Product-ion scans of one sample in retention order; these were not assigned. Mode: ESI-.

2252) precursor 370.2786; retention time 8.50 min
m/z  相対強度
312.1507  1000
181.0349  977
195.8015  976
82.8996  935
248.8446  931
349.2318  923
187.8658  865
171.8801  841
72.1044  777

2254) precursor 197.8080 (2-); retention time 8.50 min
m/z  相対強度
162.8393  1000
197.8082  709
160.8422  384
171.1031  12

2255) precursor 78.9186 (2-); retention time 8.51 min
m/z  相対強度
78.9186  1000
63.9620  51
91.6326  5

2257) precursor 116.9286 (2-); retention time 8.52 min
m/z  相対強度
116.9286  1000
59.0133  403
99.9258  111
73.0291  16

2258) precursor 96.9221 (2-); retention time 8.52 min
m/z  相対強度
96.9221  1000
81.9529  66
69.0340  14
91.6320  11
55.0183  11
93.6702  10
111.0073  9
66.7833  9
61.3323  8
83.0189  8

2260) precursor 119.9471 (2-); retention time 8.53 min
m/z  相対強度
61.9878  1000
119.9471  43
79.9571  24

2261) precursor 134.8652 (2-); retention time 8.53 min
m/z  相対強度
134.8655  1000
99.9258  37

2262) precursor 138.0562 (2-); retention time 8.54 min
m/z  相対強度
138.0562  1000
123.0327  561
111.9375  109
108.0455  47
120.9601  45
79.9571  43
108.0218  21
80.9166  20
94.9808  18
92.0507  14

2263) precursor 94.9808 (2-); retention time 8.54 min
m/z  相対強度
94.9808  1000
79.9571  288

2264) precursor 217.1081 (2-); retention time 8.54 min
m/z  相対強度
137.0245  1000
217.1081  194
93.0345  111
85.0657  92
59.0133  38
96.9602  25
91.6340  20
157.6314  16
234.3065  16
225.1911  16

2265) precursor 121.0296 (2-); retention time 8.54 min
m/z  相対強度
121.0296  1000
118.5403  8
98.8133  7
61.9878  7
109.5536  7
69.5821  6
122.7086  6
52.2662  6
97.2236  6
64.4235  6

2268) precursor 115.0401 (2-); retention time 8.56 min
m/z  相対強度
115.0401  1000
71.0498  374
69.0342  201
71.0135  178
113.0244  30
97.9313  14

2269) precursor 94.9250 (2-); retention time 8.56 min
m/z  相対強度
94.9250  1000
79.9571  315
91.6329  13

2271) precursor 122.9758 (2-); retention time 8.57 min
m/z  相対強度
122.9759  1000
79.9571  628
94.9808  498
64.9697  25
59.0132  20

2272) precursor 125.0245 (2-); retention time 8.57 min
m/z  相対強度
125.0245  1000
97.0295  55
55.0183  53
81.0343  18
81.9529  17
96.9767  16
96.9931  13

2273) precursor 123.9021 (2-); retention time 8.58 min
m/z  相対強度
123.9021  1000
79.9571  25

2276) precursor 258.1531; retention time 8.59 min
m/z  相対強度
221.8427  1000
137.9569  492
155.0070  455
141.8761  437
77.0575  417

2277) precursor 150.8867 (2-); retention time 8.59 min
m/z  相対強度
92.9279  1000
80.9649  39
107.0502  15
114.3536  11
146.2413  11
163.8390  10

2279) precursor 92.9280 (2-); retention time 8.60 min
m/z  相対強度
92.9279  1000

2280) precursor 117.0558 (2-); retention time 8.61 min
m/z  相対強度
59.0133  1000
117.0558  391
99.9258  357
73.0291  82
71.0499  22

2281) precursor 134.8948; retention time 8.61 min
m/z  相対強度
134.8947  1000
99.9258  9

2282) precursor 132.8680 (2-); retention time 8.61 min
m/z  相対強度
132.8680  1000
91.6334  14

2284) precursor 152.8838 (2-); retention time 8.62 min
m/z  相対強度
94.9250  1000
94.9808  822
92.9279  583
78.9587  20
79.9570  18
113.9349  17
101.9753  15
131.9573  15
78.5446  14
109.0293  14

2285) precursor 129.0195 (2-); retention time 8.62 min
m/z  相対強度
85.0293  1000
57.0340  315
71.0135  203
85.0657  163
129.0196  159
111.0454  107
69.0342  100
101.8583  12
58.8510  12
123.4609  12

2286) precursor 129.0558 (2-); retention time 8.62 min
m/z  相対強度
129.0558  1000
85.0293  727
57.0340  282
71.0135  179
85.0656  150
91.6339  124
111.0452  63
69.0341  62
136.5327  13
91.8790  13

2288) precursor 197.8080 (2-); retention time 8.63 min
m/z  相対強度
162.8393  1000
197.8081  701
160.8422  360
154.0334  13
112.0403  11
100.0769  11

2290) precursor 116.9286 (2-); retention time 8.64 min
m/z  相対強度
116.9286  1000
59.0133  209
99.9258  114
73.0291  24
71.0498  7

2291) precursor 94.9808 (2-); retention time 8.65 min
m/z  相対強度
94.9808  1000
79.9571  296

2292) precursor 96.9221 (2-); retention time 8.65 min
m/z  相対強度
96.9221  1000
81.9529  104
55.0183  9
87.1827  7
88.9893  7
109.4017  6
77.5874  6
90.7320  6
55.8394  6
79.4701  6

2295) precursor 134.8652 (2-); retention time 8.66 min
m/z  相対強度
134.8655  1000
99.9258  28

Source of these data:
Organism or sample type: Mus musculus
Mass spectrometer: Thermo Exactive Plus Orbitrap
Study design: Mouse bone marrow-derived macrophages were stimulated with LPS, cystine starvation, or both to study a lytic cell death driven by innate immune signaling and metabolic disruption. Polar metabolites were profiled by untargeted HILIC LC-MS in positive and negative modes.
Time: 9 h
Method: HILIC, negative mode
Treatment: cystine starvation
Genotype: wild type
Material: bone marrow-derived macrophages
Title: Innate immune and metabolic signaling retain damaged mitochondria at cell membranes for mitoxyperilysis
